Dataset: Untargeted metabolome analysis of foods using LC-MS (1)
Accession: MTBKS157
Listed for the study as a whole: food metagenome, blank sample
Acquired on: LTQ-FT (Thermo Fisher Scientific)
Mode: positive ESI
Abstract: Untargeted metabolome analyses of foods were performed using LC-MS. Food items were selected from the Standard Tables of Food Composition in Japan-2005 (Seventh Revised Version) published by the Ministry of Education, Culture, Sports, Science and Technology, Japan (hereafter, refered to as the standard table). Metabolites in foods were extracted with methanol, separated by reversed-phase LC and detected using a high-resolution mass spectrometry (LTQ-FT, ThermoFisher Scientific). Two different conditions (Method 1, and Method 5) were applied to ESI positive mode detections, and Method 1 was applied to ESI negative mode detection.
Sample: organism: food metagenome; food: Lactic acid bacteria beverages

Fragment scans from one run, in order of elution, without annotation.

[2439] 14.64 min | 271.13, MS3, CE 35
strong (>30%): 243.0253 235.2308 253.0504 207.3087 211.1622 127.0142 181.1308
medium (5-30%): 199.1174 205.8839 222.9564 194.7814 165.0760

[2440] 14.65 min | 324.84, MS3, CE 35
strong (>30%): 283.1011 289.2636 163.1719 126.8194

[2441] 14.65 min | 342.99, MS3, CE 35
strong (>30%): 324.8906 162.7119

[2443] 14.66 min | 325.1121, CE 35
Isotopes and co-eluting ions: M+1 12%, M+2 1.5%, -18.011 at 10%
strong (>30%): 288.9064 307.0561
medium (5-30%): 270.9901 162.8484 258.8853 144.9594 268.2269 126.9445 252.8707 229.0530 241.0681 269.2381 246.9981
weak (<5%): 216.8657 135.0495 258.0887 294.9448 96.8910 108.9417 276.9976 222.8462 199.0019 195.0579 211.1067

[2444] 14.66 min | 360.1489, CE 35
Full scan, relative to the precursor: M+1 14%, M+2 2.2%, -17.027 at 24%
strong (>30%): 325.0256 342.9713
medium (5-30%): 342.2225 288.9470 324.3185 306.7464
weak (<5%): 276.7419 198.0345 180.0099 259.0534 145.0337 300.1284 126.9214

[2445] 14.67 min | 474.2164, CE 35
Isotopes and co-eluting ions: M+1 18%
strong (>30%): 324.8731 342.8923 311.8694
medium (5-30%): 162.8451 456.1360 294.2121 306.8374 288.7998
weak (<5%): 324.2697 362.1145 144.9051 362.7782 180.9996 271.1243 464.4157 366.0098 144.1481 410.4278

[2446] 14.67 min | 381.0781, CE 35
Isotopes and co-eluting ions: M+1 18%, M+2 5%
strong (>30%): 249.1759 201.0908 291.1594 219.1236 363.2403
medium (5-30%): 281.1060 302.2567 266.9729 321.2202 272.2578 145.0664 210.9944 344.0512 186.8745 318.2103 353.3351
weak (<5%): 350.8868 313.1245 345.0069 194.9855 349.0146 333.1004

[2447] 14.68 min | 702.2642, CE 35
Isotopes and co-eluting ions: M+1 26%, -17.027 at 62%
strong (>30%): 372.3910 684.2720

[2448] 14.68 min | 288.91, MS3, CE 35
strong (>30%): 271.1041 253.1712
medium (5-30%): 241.0526 210.8642 116.9213 213.3238 216.9600 198.8513 202.9190 223.0203 126.9940 242.9130 229.2876 129.0359 204.7711 144.9757 172.9817
weak (<5%): 139.1029 181.1721 245.3003 155.2999 261.0797 259.0624 215.0174 207.3755 150.6750 134.8810 147.2156

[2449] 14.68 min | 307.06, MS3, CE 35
strong (>30%): 289.0443 229.0818
medium (5-30%): 243.0628 241.1266 271.0081 276.6557 199.0904 144.8585 225.1160 218.9760 261.2088 120.8002 247.1833 279.1804 126.7623
weak (<5%): 163.2407 211.1548 195.2358 182.8998 203.0518 194.3881 191.1122 237.2866 253.1506 147.1081 99.1503 231.2839 263.0164

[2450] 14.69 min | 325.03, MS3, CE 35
strong (>30%): 289.0232 162.9449 307.0693 270.9108
medium (5-30%): 145.0857 127.0844
weak (<5%): 313.0145

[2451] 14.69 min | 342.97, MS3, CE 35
strong (>30%): 324.6527
medium (5-30%): 258.8990 301.1434 180.6411 278.7988

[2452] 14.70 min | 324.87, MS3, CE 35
strong (>30%): 163.0232 259.4396 145.2160

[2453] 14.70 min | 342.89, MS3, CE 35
strong (>30%): 325.0051

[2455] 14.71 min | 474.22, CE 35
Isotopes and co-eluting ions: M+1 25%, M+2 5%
strong (>30%): 325.0568 342.9668 311.8127 162.9196
medium (5-30%): 293.9889 456.3280 342.3191 306.8349 271.0154
weak (<5%): 144.9078 455.6735 180.8151 438.1713

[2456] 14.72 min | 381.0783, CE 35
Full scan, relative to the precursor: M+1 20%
strong (>30%): 363.0607 219.0559 249.0858 200.8456
medium (5-30%): 291.1964 364.0156 355.9201 260.9293 172.8318 250.0127 346.2198 316.3767 365.4070 305.1697 320.8270 351.1133
weak (<5%): 332.3993 267.2693 297.3727 334.7130 253.0647 344.2649 260.0520 237.2460 244.8081 195.2005 205.0325 266.2199

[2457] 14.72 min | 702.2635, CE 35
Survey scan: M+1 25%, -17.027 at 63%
strong (>30%): 692.5478 521.4707 478.9152 587.4471 599.2964
medium (5-30%): 519.3906 343.2456 531.3401 324.9771 433.4085 449.2823 684.2894

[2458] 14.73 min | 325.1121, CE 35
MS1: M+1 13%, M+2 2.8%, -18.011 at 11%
strong (>30%): 269.2689 289.9521
medium (5-30%): 268.2089 308.1305 270.2659 272.0805 298.2449
weak (<5%): 145.9796 244.2018 259.9508 316.7069 236.2619 247.9501 178.8188 163.9456 145.0482 213.0416 242.2599 224.2173 187.2042 199.9124

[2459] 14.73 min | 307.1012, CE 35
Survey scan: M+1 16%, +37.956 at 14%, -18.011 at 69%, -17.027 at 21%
strong (>30%): 289.0287
medium (5-30%): 271.1096 240.9133 243.0148 144.9381 199.1160 261.0771 229.1070 126.8500
weak (<5%): 181.0170 225.0199 253.1081 279.1231 117.0087 277.0276 247.2041 216.9715 164.9073 265.2091 258.9486 219.1456 234.9600 128.9665 204.9666 211.0479 298.0656 174.9799 224.2610

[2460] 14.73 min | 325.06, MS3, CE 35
strong (>30%): 289.0341 163.2971
medium (5-30%): 162.1056

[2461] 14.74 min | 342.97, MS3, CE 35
strong (>30%): 324.6917
medium (5-30%): 144.9371 323.2410

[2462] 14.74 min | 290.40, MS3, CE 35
strong (>30%): 200.0268
medium (5-30%): 200.6598 272.2974
weak (<5%): 209.1702 281.0794

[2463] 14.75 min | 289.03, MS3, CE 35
strong (>30%): 271.1645
medium (5-30%): 260.8817 243.0896 253.2443 247.1696 245.1223 182.8748 229.0291 199.1540 223.0808 240.8493 149.4825 231.1392 234.9700 177.1537 203.0436 174.9401 246.1526 128.9855 211.1338 225.0710 145.1618
weak (<5%): 178.9866 110.9933 200.9587 173.0297 150.8420 191.1358

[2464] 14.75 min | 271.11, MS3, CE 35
strong (>30%): 243.0161 207.0181 235.1854 122.9830 252.9194 192.7340 205.1284 165.1017 167.1296 217.2271
medium (5-30%): 150.9757 224.9432 197.0701 188.7700 127.1959 202.7687 213.1939 162.9296 99.0145

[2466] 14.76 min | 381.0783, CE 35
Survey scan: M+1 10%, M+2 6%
strong (>30%): 290.3615 218.9008 363.1323 248.9425
medium (5-30%): 201.0543 291.1538 199.8420 320.9225 279.0635 265.0431 207.2266 128.9089 327.0042 267.2325 292.8664 352.1605
weak (<5%): 353.4314 246.7958 335.3192 345.1849 323.2087 292.2453 317.2653 350.9897 271.2885 237.2786 285.1113 156.9034

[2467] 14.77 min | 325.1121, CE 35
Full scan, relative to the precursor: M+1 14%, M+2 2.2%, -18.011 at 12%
strong (>30%): 290.0280 308.0831
medium (5-30%): 269.2339 272.0946 259.8565 230.1025 163.9510 268.1852 253.9840 162.9723 235.9783 144.9936 127.8710 126.9175
weak (<5%): 259.1008 288.9268 145.9491 217.9788 281.3105 213.1171 135.9327 270.1823 211.9026 226.0083 237.2922 295.7405 193.8086 309.1357

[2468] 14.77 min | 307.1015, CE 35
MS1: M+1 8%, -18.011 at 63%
strong (>30%): 289.1093
medium (5-30%): 271.0627 261.0078 242.9904 279.0245 145.0104 228.9585 162.9497 258.9966 198.9060 180.9483 126.9651 216.8047 247.0771
weak (<5%): 287.9526 277.1807 240.9998 219.0809 253.0526 207.1423 224.8896 210.9112 116.9479 170.9339 220.9797 96.9761 265.1395 147.0099

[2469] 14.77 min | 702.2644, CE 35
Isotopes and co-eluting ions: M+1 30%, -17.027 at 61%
strong (>30%): 323.9619 557.9420 528.4260
medium (5-30%): 666.5967

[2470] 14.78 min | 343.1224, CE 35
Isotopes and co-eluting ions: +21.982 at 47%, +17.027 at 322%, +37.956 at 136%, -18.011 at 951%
strong (>30%): 324.9735
medium (5-30%): 315.2025 289.0872 297.1505 283.3212 300.3250 307.2120
weak (<5%): 301.1953 235.0227 313.0903 287.2726 229.2915 142.8908 258.9589 289.8726 280.9304 255.0193 239.1419 295.0710 306.2477 271.2200 326.0092 256.8466 177.0299 294.1917 138.1776 145.1011 334.0080

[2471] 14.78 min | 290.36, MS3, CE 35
strong (>30%): 200.2627 281.3011 210.0381
medium (5-30%): 209.0402

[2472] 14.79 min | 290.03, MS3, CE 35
strong (>30%): 272.0257 259.8958 174.1567 254.2732

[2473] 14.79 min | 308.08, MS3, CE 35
strong (>30%): 172.9741 290.2125 192.4043 164.0064

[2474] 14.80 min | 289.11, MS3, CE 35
strong (>30%): 271.1462 253.1125 243.0542
medium (5-30%): 228.9832 261.1248 247.1980 215.0746 145.0018 225.1907 126.8926 217.0186 202.7447 198.9287 241.0275 173.0205 162.7816
weak (<5%): 161.1826 195.0645 259.3828 108.0544 197.0288 183.1632 201.1697 210.9906 273.7272 97.1337 185.0429 108.8624

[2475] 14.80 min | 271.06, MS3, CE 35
strong (>30%): 211.0316 253.1915 207.0051 181.1823
medium (5-30%): 243.0757 227.2604 111.1741 94.8423 205.0135 169.1976 80.9885 240.8587 199.2761

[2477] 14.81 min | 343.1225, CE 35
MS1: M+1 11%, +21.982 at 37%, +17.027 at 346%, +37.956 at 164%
strong (>30%): 325.1535 324.3540
medium (5-30%): 297.1840 283.2428 299.1967 307.2161 298.0740 163.0083 301.0933 237.0535 285.0096 145.0378
weak (<5%): 175.1016 265.1008 314.9565 273.1355 246.2418 299.8448 149.1823 182.9062 235.1561 163.8976 120.9556 180.8875 153.0858 258.0022 247.1124 233.1527

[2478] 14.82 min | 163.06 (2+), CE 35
strong (>30%): 144.8687 116.9798 134.9078
medium (5-30%): 126.9446 114.8367 102.8276
weak (<5%): 96.8711 84.8982 98.8966 106.8908

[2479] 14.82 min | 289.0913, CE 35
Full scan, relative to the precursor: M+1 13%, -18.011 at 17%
strong (>30%): 271.0387 252.9987 280.0594
medium (5-30%): 127.0104 144.9573 211.0505 243.0108 208.0781 199.0021 162.8974 261.1149 240.9892 200.0931 229.0693 225.0009 258.9979 223.0699 182.9199 216.9720
weak (<5%): 172.9251 98.9087 187.0507 200.8535 117.0413 235.0836 195.1204 215.2458 207.0376

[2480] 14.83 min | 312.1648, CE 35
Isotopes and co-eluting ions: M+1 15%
strong (>30%): 197.0987
medium (5-30%): 294.2140 131.9044 213.0962 168.8781 295.1704 204.0623 284.0840
weak (<5%): 266.1841 276.2978 258.1096 270.9254 248.1928 252.2502 168.1108 184.0349 200.1317 303.2770 175.9387 257.3077 267.0761 243.2448 155.8566 237.8368 181.0866

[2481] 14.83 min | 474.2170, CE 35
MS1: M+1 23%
strong (>30%): 325.8494 324.8352 343.9658
medium (5-30%): 162.8721 456.8831 342.7717 294.8896 163.8013 311.8121 312.9120 289.6971 306.2692 180.9033 457.5343
weak (<5%): 354.8341 307.2309 285.2654 291.1059 272.2509 284.0541 428.7396 447.4911 370.1108

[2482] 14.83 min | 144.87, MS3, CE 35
strong (>30%): 126.9904
medium (5-30%): 84.9725 98.9034 109.0529 114.9066 103.0179 70.7951 80.9525
weak (<5%): 72.6455 86.9207 74.9055 56.7409 101.1227 68.9221 116.7385

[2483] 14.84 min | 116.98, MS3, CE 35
strong (>30%): 98.9167
medium (5-30%): 68.9504 70.7347
weak (<5%): 72.7976

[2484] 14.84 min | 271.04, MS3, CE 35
strong (>30%): 253.1072 235.0096 243.0047 210.9264 126.8710
medium (5-30%): 135.3528 193.1963 199.1688 174.7661 163.0339 179.1937 247.2589 180.8640 214.8472 189.2374 183.0669 217.0843 225.3412 125.1295 195.1467 161.0796 241.0175 202.6904 206.9250 157.2615 96.5639
weak (<5%): 176.6679 116.8844

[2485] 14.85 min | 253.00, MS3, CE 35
strong (>30%): 207.0760 222.9308 235.0241 225.1177 193.0548 165.2565
medium (5-30%): 189.0171 151.1329 179.1961 175.0179 211.1660 101.1049

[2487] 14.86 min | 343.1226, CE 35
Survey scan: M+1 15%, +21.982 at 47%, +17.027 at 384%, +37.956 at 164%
strong (>30%): 325.1118
medium (5-30%): 326.0723 307.0436
weak (<5%): 289.7838 279.2090 277.0511 136.0373 288.7734 294.9306 272.2567 269.1212 294.2685 270.9570 235.1715 247.2229 240.9355 261.0111 211.0459 287.1213 298.2674 264.2681 253.1718 301.1974 313.2546

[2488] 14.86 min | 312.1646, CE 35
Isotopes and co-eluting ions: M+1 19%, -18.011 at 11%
strong (>30%): 197.0327
medium (5-30%): 213.0577 293.7849 234.0888 266.1924 252.1031 276.1143 221.9919 231.1444 303.0984 168.8985 155.0641 251.2304
weak (<5%): 183.9972 282.2825 220.1536 229.0150 266.9923 248.0312 107.9975 185.9276 285.1066 157.9434 194.9924 131.8266 234.9371 166.0690 202.1121

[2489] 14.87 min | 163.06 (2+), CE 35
strong (>30%): 144.8638 116.9874 134.9243
medium (5-30%): 126.8990 102.8412 96.9852 114.8725
weak (<5%): 84.8996 98.9809

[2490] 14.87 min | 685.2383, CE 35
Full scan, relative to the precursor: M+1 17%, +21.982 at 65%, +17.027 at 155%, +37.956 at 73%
strong (>30%): 666.9069 342.7338 513.1386
medium (5-30%): 648.6029 504.8170 445.7696 357.9315 289.1001
weak (<5%): 667.5963

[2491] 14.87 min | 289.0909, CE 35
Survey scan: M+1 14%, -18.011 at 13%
strong (>30%): 271.0315 280.1228
medium (5-30%): 253.0349 243.0303 211.0346 144.8929 208.0777 127.0640 222.9746 199.0921 162.8614 229.1050 240.8681 200.1594 261.1031 259.2275
weak (<5%): 116.9622 186.9967 225.1237 235.1260 202.9942 195.0250 247.0048 181.0727 207.0117 217.0145 172.9321 168.9736

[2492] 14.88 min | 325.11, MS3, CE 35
strong (>30%): 162.8966 297.2319 279.2968 307.0135 123.0091 181.0280 197.1609 289.1196
medium (5-30%): 294.9936 271.1598 280.7773 265.4993 199.6967 127.1168 252.8761 154.8150 175.0850 110.9544

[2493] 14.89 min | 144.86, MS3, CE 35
strong (>30%): 127.0125 84.9185 98.9788
medium (5-30%): 114.9003 109.1096 100.9140 117.1994 80.9464 71.0168 103.0461 96.9651
weak (<5%): 73.0257 87.0716

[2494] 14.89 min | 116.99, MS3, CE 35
strong (>30%): 98.9914
medium (5-30%): 68.8869 70.9958
weak (<5%): 80.8761 72.7913 74.9971
